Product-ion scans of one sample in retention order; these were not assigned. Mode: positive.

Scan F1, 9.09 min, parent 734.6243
strong (>30%): 635.6524 734.6198
medium (5-30%): 184.0752 266.2851 435.3472 437.3588 461.3673 463.3807 547.4743 575.5043 601.5186 616.6370 617.6344 617.6541 634.6464 717.5909
weak (<5%): 267.2896 368.3847 609.2678 635.6106 669.3514 674.6545

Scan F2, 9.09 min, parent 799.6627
strong (>30%): 799.6534
medium (5-30%): 184.0739 217.0162 411.0483 412.0464 700.5913
weak (<5%): 59.0625 195.0340 218.0216 588.0767 594.5589 605.0531 605.0773 605.0961 606.0732 674.6472 699.5755 700.6390 737.4595 781.6346 782.6263 782.6641

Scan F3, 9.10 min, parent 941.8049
strong (>30%): 184.0728
medium (5-30%): 195.0365 661.4932 685.5424 685.5732 881.5844 906.7422 923.7481 938.7472
weak (<5%): 59.0637 502.4932 837.6130

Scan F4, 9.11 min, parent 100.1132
strong (>30%): 55.0571 83.0875 100.1142
weak (<5%): 53.0425 54.8911

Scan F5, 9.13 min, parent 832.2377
strong (>30%): 832.2318
medium (5-30%): 184.0717 281.0505 355.0693 520.4538 649.5036 772.5959 773.4902 773.5404
weak (<5%): 221.0850 266.9927 341.0146 355.0977 400.9866 415.0448 429.0870 514.3491 583.0828 601.5373 666.5473 772.6506 773.5140

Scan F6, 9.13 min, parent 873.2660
strong (>30%): 195.0338 873.2753
medium (5-30%): 59.0629 184.0716 755.7247 795.7866 811.1421 813.6039 815.6784
weak (<5%): 59.0728 599.5002 755.6898 786.6064

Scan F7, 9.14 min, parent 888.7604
strong (>30%): 853.7245 888.7583
medium (5-30%): 575.5023 597.4908
weak (<5%): 237.0864 261.2254 571.4672 573.4687 573.4934 591.5017 599.4971 601.5105 830.6940 835.7070 835.7357 871.7327

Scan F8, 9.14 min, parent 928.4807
strong (>30%): 928.4785
medium (5-30%): 901.4691
weak (<5%): 59.0621 275.1999 601.5131 629.4705 629.4919 629.5191 631.4727 655.5002 817.5195 843.4062 843.4348 868.5617 869.6287 869.6500 870.4249 893.6949 901.4193 925.5238

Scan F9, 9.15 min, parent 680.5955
strong (>30%): 369.3508 607.3884 663.4465
medium (5-30%): 59.0624 439.2010 495.2712 551.3245 645.5655 662.6665 680.5864
weak (<5%): 147.1150 257.2294 367.3367 621.0885 622.6582

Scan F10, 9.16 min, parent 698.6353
strong (>30%): 369.3519
medium (5-30%): 59.0623 203.1823 217.1985 367.3432 370.3494 371.3555 439.3411 551.5219 663.5588 680.6710
weak (<5%): 165.1612 259.2411 425.3715 425.4035 504.4258 579.5273 645.5605 647.5414 662.7075 681.5080 681.6002

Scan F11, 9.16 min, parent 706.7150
strong (>30%): 369.3536 671.5753
medium (5-30%): 59.0624 303.2299 367.3365 384.3348 385.3454 688.5849
weak (<5%): 147.1185 161.1332 184.0713 243.2088 259.2449 303.2483 322.2796 339.2913 383.3293 591.5724 648.6738 688.6218 689.5731 689.7248

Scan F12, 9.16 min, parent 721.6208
strong (>30%): 622.6486 721.6157
medium (5-30%): 59.0621 268.2976 451.2268 580.5374 604.6314
weak (<5%): 282.3207 354.3607 354.3943 365.3131 369.3484 370.3457 370.3662 451.2117 580.5735 604.6527 616.6226 634.6373 686.6011 703.5800 719.3168

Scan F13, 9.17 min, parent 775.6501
strong (>30%): 715.4564 775.6532
medium (5-30%): 59.0627 445.2088 715.5024 740.4990 757.5530
weak (<5%): 111.0920 184.0647 184.0759 185.0842 195.0391 445.1862 463.2194 505.2154 688.3985 716.4703 757.6160 757.7073

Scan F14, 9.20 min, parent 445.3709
strong (>30%): 445.3689
medium (5-30%): 137.0635 139.0751 193.1241 195.0346 217.0212 235.1628 307.2950 384.9538 385.3423 385.3609 387.0945 399.3569 403.3573 417.3796 427.3529
weak (<5%): 81.0688 165.0911 207.1403 305.2068 319.2432 417.3552

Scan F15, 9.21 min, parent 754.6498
strong (>30%): 551.5051 754.6428
medium (5-30%): 523.4752 696.6313 696.6644 719.6018 719.6410
weak (<5%): 88.0770 381.3109 481.3828 549.7464 719.5643 737.6169

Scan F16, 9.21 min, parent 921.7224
strong (>30%): 59.0629 727.5521 804.7115 836.7034 859.5345
medium (5-30%): 759.6132 777.5939 783.5674 836.6156 836.6422 836.6707 861.5839 861.6252

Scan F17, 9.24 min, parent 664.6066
strong (>30%): 264.2693 369.3523 646.6501
medium (5-30%): 278.2863 282.2821 496.2682 628.6301 629.5447
weak (<5%): 215.1803 250.2544 279.2020 367.3326 551.3284 552.3109 607.4074 608.3771 608.3943 646.5795 647.5244 647.5643

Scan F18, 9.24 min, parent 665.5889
strong (>30%): 369.3492 647.6519 665.5814
medium (5-30%): 264.2684 265.2722 283.2724 369.3740 370.3546 385.3531 629.6577 647.6227
weak (<5%): 133.0882 161.1345 252.2738 282.2809 329.3327 367.3258 368.3435 383.3999 496.2879 629.6258 648.5988

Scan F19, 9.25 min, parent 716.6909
strong (>30%): 716.6907
medium (5-30%): 59.0628
weak (<5%): 369.3627 601.5260 699.5775 714.3770 714.4311

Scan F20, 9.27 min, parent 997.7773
strong (>30%): 429.3732 445.3672 997.7798
medium (5-30%): 430.3824 488.4279 504.4252 937.5310 937.6068
weak (<5%): 165.0915 446.3731 485.4099 503.4189 803.6589 855.5657 937.5658 980.7608 980.8312

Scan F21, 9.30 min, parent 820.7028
strong (>30%): 760.5893 820.7009
medium (5-30%): 184.0742 338.2521 467.3605 680.6146 697.5942 700.5724 759.5930 762.5957 785.6812 803.6694
weak (<5%): 337.2455 467.3828 521.4308 680.5828 680.6423 700.5983 743.6150 743.6699 761.5750 761.6871

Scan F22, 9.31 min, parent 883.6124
strong (>30%): 195.0360 571.4646 572.4739 573.4878 574.4893 866.6860 883.6134
medium (5-30%): 597.4870 598.4926 599.4996 600.4908 600.5189 612.4686 688.5649 689.5746 779.5685 779.5983 779.6206 848.6613 848.6909 865.6110
weak (<5%): 116.9698

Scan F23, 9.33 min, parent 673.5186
strong (>30%): 638.6182
medium (5-30%): 358.3418 369.3447 370.3646 371.3624
weak (<5%): 369.3742 370.3487 656.6172 673.5189

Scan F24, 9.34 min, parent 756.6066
strong (>30%): 696.5846 756.6064
medium (5-30%): 337.2419
weak (<5%): 184.0730 355.2543 397.2956 416.3094 483.3686 636.5104 697.5943 714.5900 754.1980

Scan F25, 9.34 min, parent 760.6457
strong (>30%): 184.0736 577.5194
medium (5-30%): 337.2408 461.3608 487.3824 575.5057
weak (<5%): 100.1108 341.2330 463.3871 491.4306 640.6300 697.5656 697.6249 700.5577 758.1437

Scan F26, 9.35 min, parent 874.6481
strong (>30%): 217.0185 680.6193 874.6460
weak (<5%): 195.0369

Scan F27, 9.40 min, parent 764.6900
strong (>30%): 764.6818
medium (5-30%): 100.1126 579.5345 682.6277 702.6033
weak (<5%): 343.2577 369.3525 422.3212 465.3850 466.3941 467.3999 491.3932 492.4115 493.4134 519.4324 548.4779 549.4830 575.5013 577.5101 603.5238 679.6110 747.6359

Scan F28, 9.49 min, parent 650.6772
strong (>30%): 632.6667 650.6780
medium (5-30%): 282.3153 368.3849
weak (<5%): 264.2672 268.3019 282.2751 296.3313 300.3256 354.3666 382.4081 615.5790 632.6026 633.6696 648.6241

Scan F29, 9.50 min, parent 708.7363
strong (>30%): 369.3523 708.7313
medium (5-30%): 59.0639 305.2514 367.3342 593.5352 673.5859 673.6155
weak (<5%): 147.1153 163.1470 175.1437 229.1920 243.2083 259.2413 295.2256 370.3508 371.3594 409.3354 453.3912 663.5664 673.6338 691.5682

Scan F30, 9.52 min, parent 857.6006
strong (>30%): 195.0360 857.5953
medium (5-30%): 762.5003 792.5574
weak (<5%): 116.9696 663.5574 774.5413 797.4581

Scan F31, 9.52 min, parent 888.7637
strong (>30%): 589.4781 615.4951 871.7366 888.7562
medium (5-30%): 277.2171 575.5011 577.5185 591.4937
weak (<5%): 543.4387 567.4435 573.4794 597.4815 601.5120 603.5302 853.7282

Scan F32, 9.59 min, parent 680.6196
strong (>30%): 663.4513 680.6172
medium (5-30%): 369.3527 495.2606 551.3270 607.3900
weak (<5%): 277.2198 295.2273 365.3219 383.3426 439.2044 551.3602 663.5687

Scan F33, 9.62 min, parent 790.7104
strong (>30%): 493.4237 519.4387 547.4709 573.4869
medium (5-30%): 491.4093 545.4572 549.4891 601.5135 773.6657
weak (<5%): 184.0742 263.2370 575.5006 577.5249 755.6544 788.1304 788.1716

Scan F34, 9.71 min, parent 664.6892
strong (>30%): 664.6979
medium (5-30%): 268.3001 296.3337 314.3417 368.3869 496.2775 552.3289 646.6467 646.6813
weak (<5%): 277.2145 369.3373 369.3574 370.3661 384.1451 440.1971 608.3889 629.5137 629.5245 629.6422 646.5544 647.5287 662.5915

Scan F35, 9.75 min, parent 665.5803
strong (>30%): 369.3559 647.6772 656.9171 665.5776
medium (5-30%): 133.0866 147.1212 179.1393 243.2133 297.2374 369.3372 369.3860 370.3604 497.2807 553.3262 605.4570 630.5478 648.4979 648.5356 648.6614
weak (<5%): 296.2334

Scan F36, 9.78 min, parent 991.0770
strong (>30%): 603.0273 796.6413 797.0532
medium (5-30%): 195.0427 426.9992 795.6412 797.1127 847.6595 909.5370 955.7701 973.0831 973.1201 973.7798
weak (<5%): 369.3453 518.9586 603.1337 621.0384 795.6680 832.8047 886.7347 932.8301 955.6345

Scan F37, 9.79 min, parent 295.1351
strong (>30%): 116.9680 195.0362 237.0843
medium (5-30%): 134.9785
weak (<5%): 152.9903 196.0366 295.1364

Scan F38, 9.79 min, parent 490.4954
strong (>30%): 100.1126 237.0831 238.0830 252.2711 490.4888
medium (5-30%): 195.0326 196.0452 299.1375 473.2803
weak (<5%): 59.0656 89.0576 195.0394 196.0353 253.1033

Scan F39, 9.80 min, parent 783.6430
strong (>30%): 783.6406
medium (5-30%): 184.0728
weak (<5%): 59.0643 185.0763 369.3534 395.0797 467.4124 524.4648 529.4175 537.4728 724.5162 766.7109

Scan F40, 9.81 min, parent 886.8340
strong (>30%): 575.5020 577.5186 869.7215
medium (5-30%): 613.4825
weak (<5%): 313.2750 573.4867 589.4836 601.5188 603.5324 851.7122

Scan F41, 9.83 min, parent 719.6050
strong (>30%): 719.6009
medium (5-30%): 59.0622
weak (<5%): 184.0654 623.3715 684.6744 702.6552 717.3154

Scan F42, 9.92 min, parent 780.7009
strong (>30%): 780.6940
medium (5-30%): 481.4245 507.4378 509.4542 521.4536 535.4705 549.4860 577.5124 745.6185
weak (<5%): 184.0731 475.3358 493.4301 495.4513 523.4633 523.4858 537.4824 563.5016 597.4745 597.4953 721.4610 721.4985 763.6293

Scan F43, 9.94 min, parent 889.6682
strong (>30%): 576.5036 601.5161 602.5211 604.5341 889.6668
medium (5-30%): 88.0764 574.4907 575.5003 578.5179 590.4843 603.5365 872.7394 874.6940
weak (<5%): 339.2884 573.4908 577.5178 589.4689

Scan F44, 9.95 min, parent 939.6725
strong (>30%): 604.5383 626.5187 627.5296 628.5406 922.7531 939.6622
medium (5-30%): 88.0770 339.2894 578.5163 601.5287 602.5236 603.5302 618.5096 623.4969 624.5106 625.5158 625.5444 630.5567 640.4989 823.6818 879.6447 904.7421

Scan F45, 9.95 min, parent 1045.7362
strong (>30%): 195.0364 1045.7354
medium (5-30%): 116.9681 851.7070
weak (<5%): 823.6777 849.6637 1042.4177

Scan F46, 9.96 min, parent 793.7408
strong (>30%): 494.4278 495.4384 496.4445 519.4397 520.4436 522.4601 548.4743 550.4899 576.5046 577.5164 578.5210
medium (5-30%): 493.4207 521.4529 523.4678 524.4742 547.4694 549.4830 575.4961 776.6848
weak (<5%): 313.2727 314.2762 604.5341

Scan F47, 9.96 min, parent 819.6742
strong (>30%): 520.4440 521.4565 522.4592 546.4600 547.4725 548.4747 573.4876 574.4907 576.5054 602.5221
medium (5-30%): 519.4420 523.4710 524.4752 545.4559 549.4889 550.4910 575.5033 601.5182 784.6877 802.6997 817.0894
weak (<5%): 604.5360

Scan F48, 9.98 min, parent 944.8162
strong (>30%): 599.5016 623.5013 927.7397
medium (5-30%): 203.1802 269.2261 287.2367 337.2739 597.4829 625.5161 647.5005
weak (<5%): 311.2386 361.2723 621.4894 645.4861 649.5185 671.4982 909.7287 941.7362

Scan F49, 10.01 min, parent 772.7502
strong (>30%): 252.2689 490.4962
medium (5-30%): 184.0761 250.2558 516.5118 518.5234 772.7418
weak (<5%): 252.2949 492.5105 516.4799 690.5820

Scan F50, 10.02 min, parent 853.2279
strong (>30%): 548.7723 549.7725 612.8785
medium (5-30%): 547.7775 550.4800 553.5082 568.4938 570.5213 571.4689 578.5215 599.4793 599.5027 601.5063 613.8932 623.4747 834.7032 835.7325 850.6667 850.6947 851.6725 851.7022 851.7253

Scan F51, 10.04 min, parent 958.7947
strong (>30%): 876.7076 958.8049
medium (5-30%): 900.7145
weak (<5%): 88.0767 875.7098

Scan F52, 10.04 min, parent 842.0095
strong (>30%): 454.0962 542.5152 544.5289 544.5500 552.4990 553.4964 553.5161 554.5243 743.0183 824.8101
medium (5-30%): 184.0709 184.0813 250.2440 516.5137 522.4614 571.4606 575.5146 577.5223 578.5301 743.0441 783.5863 804.6566

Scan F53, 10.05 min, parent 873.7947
strong (>30%): 574.4877 575.4926 576.4964 577.5057 599.4932 600.5009 601.5068 602.5103 856.7329
medium (5-30%): 572.4714 573.4779 578.5112 598.4880 838.7214 870.9568
weak (<5%): 262.2242 263.2333 264.2384 597.4840 603.5214 604.5264 855.7234

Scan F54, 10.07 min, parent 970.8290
strong (>30%): 623.4980 625.5143 649.5167 953.7576
medium (5-30%): 313.2540 337.2719 647.4988 651.5298 671.5021 673.5129 697.5102 845.5411 875.5863 926.6949 926.7365 935.6797 967.7117
weak (<5%): 100.1121 203.1769 287.2353 624.5090 863.5342

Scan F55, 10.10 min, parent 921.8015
strong (>30%): 575.5006 576.5046 599.5013 600.5039 602.5190 622.4886 624.5038 626.5186 648.5044 904.7436
medium (5-30%): 337.2733 339.2892 573.4853 574.4882 601.5169 621.4832 623.5005 625.5155 647.5009 650.5188 886.7316 918.8124

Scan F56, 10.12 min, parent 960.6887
strong (>30%): 875.7009 960.6854
medium (5-30%): 878.7103 902.7292
weak (<5%): 799.6675 901.6781 916.6900 925.7859 943.8051

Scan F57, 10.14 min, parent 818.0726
strong (>30%): 495.4408 521.4547 523.4748 549.4840 551.5005 577.5179
medium (5-30%): 184.0736 239.2343 518.5217 518.5453 519.4282 545.4458 551.5231 552.4982 575.5007 760.5974 782.6765 782.7305 800.7523 800.7916 800.8134 801.6793

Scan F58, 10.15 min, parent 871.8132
strong (>30%): 549.4876 550.4905 573.4872 574.4902 575.5019 576.5054 597.4871 598.4902 600.5057 854.7281
medium (5-30%): 261.2222 287.2379 313.2749 571.4718 572.4754 577.5184 578.5215 599.5032 602.5225 626.5217 836.7192 868.9584

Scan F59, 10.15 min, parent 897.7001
strong (>30%): 597.4869 598.4904 599.5022 600.5048 601.5179 602.5208 880.7441
medium (5-30%): 261.2217 339.2892 549.4847 550.4899 573.4844 574.4893 575.5026 576.5062 604.5362 623.5025 624.5061 625.5136 626.5220 862.7360 894.8886

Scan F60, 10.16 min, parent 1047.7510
strong (>30%): 195.0362 1047.7504
medium (5-30%): 116.9688 852.7137 853.7141

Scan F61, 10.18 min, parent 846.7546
strong (>30%): 547.4666 549.4820 573.4816 575.4967 601.5129 829.7216 846.7447
medium (5-30%): 237.2215 263.2372 313.2736 577.5107 603.5291 811.7138 844.0381
weak (<5%): 239.2371 245.2266 265.2527 311.2585 319.2632 337.2741 339.2892 551.0200

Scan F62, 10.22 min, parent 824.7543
strong (>30%): 524.4730 525.4682 526.4829 527.4789 548.4709 549.4722 550.4810 551.4896 552.4986 577.5172 578.5076 579.5175
medium (5-30%): 523.4660 523.5039 553.4978 553.5153 554.5074 576.5087 577.4979 578.5332 581.5396 807.6542

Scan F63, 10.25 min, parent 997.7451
strong (>30%): 195.0352
medium (5-30%): 143.1177 573.4839 599.4980 649.5142 650.5251 652.5369 937.7153 937.7522 980.6888
weak (<5%): 116.9684 168.9866 575.4934 575.5131 576.5013 651.5425 698.5381 761.5937 839.7324 892.8446 903.7339 980.8048

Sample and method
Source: Homo sapiens
Method: positive mode QTOF
Material: fasted plasma
Clinical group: bipolar disorder (type I)
Project: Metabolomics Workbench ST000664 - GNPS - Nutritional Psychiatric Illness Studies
